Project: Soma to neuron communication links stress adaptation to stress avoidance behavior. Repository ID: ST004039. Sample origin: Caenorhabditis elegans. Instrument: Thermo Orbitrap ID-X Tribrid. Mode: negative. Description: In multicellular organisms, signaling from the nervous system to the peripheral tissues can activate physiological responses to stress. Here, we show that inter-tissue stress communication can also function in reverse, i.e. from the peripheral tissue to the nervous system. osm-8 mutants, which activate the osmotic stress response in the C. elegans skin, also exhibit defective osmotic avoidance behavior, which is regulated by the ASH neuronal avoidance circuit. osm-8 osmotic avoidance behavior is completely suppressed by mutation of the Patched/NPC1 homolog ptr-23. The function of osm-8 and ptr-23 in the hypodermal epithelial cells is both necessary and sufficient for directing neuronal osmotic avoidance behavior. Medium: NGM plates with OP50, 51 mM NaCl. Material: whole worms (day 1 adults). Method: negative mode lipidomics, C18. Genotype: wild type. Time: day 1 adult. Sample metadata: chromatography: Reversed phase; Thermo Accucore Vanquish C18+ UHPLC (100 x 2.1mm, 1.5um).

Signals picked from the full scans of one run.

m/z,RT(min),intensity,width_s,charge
766.538,10.54,3.9e5,11,1
421.330,10.54,9.4e4,8,-
742.539,10.54,7.1e4,9,-
349.186,10.54,5.4e4,65,-
735.497,10.54,4.6e4,6,-
381.191,10.54,4.6e4,15,-
776.523,10.57,2.1e5,9,1
573.473,10.57,6.9e4,6,-
258.143,10.57,4.6e4,32,-
499.473,10.60,2.2e5,8,1
910.578,10.60,1.8e5,15,1
814.559,10.60,1.1e5,11,1
764.513,10.60,5.2e4,8,-
688.492,10.62,9.4e4,9,-
415.306,10.62,5.3e4,93,-
254.220,10.62,4.7e4,21,-
376.205,10.62,4.4e4,27,-
795.646,10.65,1.1e5,9,-
885.548,10.65,8.8e4,8,1
881.600,10.65,5.5e4,17,-
410.364,10.67,3.3e5,9,1
754.538,10.67,1.4e5,12,1
872.562,10.67,5.2e4,14,-
437.239,10.67,4.8e4,8,-
790.536,10.70,6.1e4,12,-
362.190,10.70,4.4e4,11,-
671.546,10.72,2.7e5,9,1
743.486,10.72,1.4e5,8,-
798.528,10.72,1.4e5,8,-
707.489,10.72,9.5e4,9,-
782.533,10.72,8.5e4,12,-
960.593,10.72,6.1e4,11,-
662.476,10.75,1.2e5,8,-
737.512,10.75,6.7e4,8,-
300.153,10.75,5.7e4,280,-
531.244,10.75,5.6e4,125,-
474.242,10.75,5.0e4,34,-
744.518,10.77,1.5e5,12,1
820.511,10.77,1.1e5,9,-
747.517,10.77,1.0e5,9,1
447.187,10.77,5.4e4,132,-
770.533,10.80,3.0e5,9,1
429.249,10.80,1.2e5,131,-
898.578,10.82,1.4e5,11,1
289.993,10.82,5.0e4,199,-
327.218,10.85,1.2e5,390,-
600.521,10.85,1.0e5,8,-
551.271,10.85,5.0e4,53,-
295.155,10.85,5.0e4,29,-
411.238,10.85,4.7e4,178,-
417.213,10.87,2.7e5,884,-
503.250,10.87,1.1e5,312,-
784.549,10.87,8.5e4,17,-
836.544,10.87,7.8e4,9,-
257.212,10.87,5.8e4,186,-
427.343,10.87,5.2e4,99,-
474.286,10.87,5.1e4,40,-
513.307,10.87,4.6e4,50,-
301.093,10.87,4.6e4,47,-
758.533,10.87,4.6e4,8,-
489.307,10.87,4.5e4,43,-
832.510,10.90,3.2e5,9,1
416.237,10.90,5.9e4,134,-
478.237,10.90,5.5e4,274,-
267.160,10.90,5.3e4,142,-
563.307,10.90,5.0e4,9,-
501.307,10.93,8.5e4,167,-
861.549,10.93,7.9e4,6,-
389.145,10.93,5.2e4,43,-
605.318,10.93,5.0e4,58,-
297.098,10.93,4.6e4,12,-
840.575,10.95,3.6e5,11,1
682.282,10.95,7.2e4,6,-
331.212,10.95,4.9e4,91,-
389.254,10.95,4.5e4,23,-
425.400,10.98,1.1e5,11,-
824.544,10.98,1.0e5,11,-
948.593,10.98,1.0e5,8,-
598.505,10.98,7.8e4,6,-
411.311,10.98,7.1e4,364,-
455.265,11.00,6.8e4,451,-
651.252,11.00,4.4e4,9,-
700.324,11.03,3.3e5,14,1
778.538,11.03,1.7e5,9,-
962.600,11.03,5.0e4,11,-
716.523,11.05,1.2e5,11,1
878.534,11.05,9.2e4,9,-
323.150,11.05,5.2e4,126,-
881.566,11.05,5.1e4,11,-
460.263,11.05,4.8e4,49,-
864.575,11.08,1.6e5,11,1
804.554,11.08,1.2e5,11,1
699.496,11.08,9.4e4,9,-
355.249,11.08,7.4e4,376,-
455.301,11.08,5.6e4,68,-
401.291,11.08,4.8e4,50,-
381.301,11.08,4.5e4,17,-
309.134,11.08,4.4e4,30,-
960.593,11.10,2.4e5,15,1
882.569,11.10,4.6e4,9,-
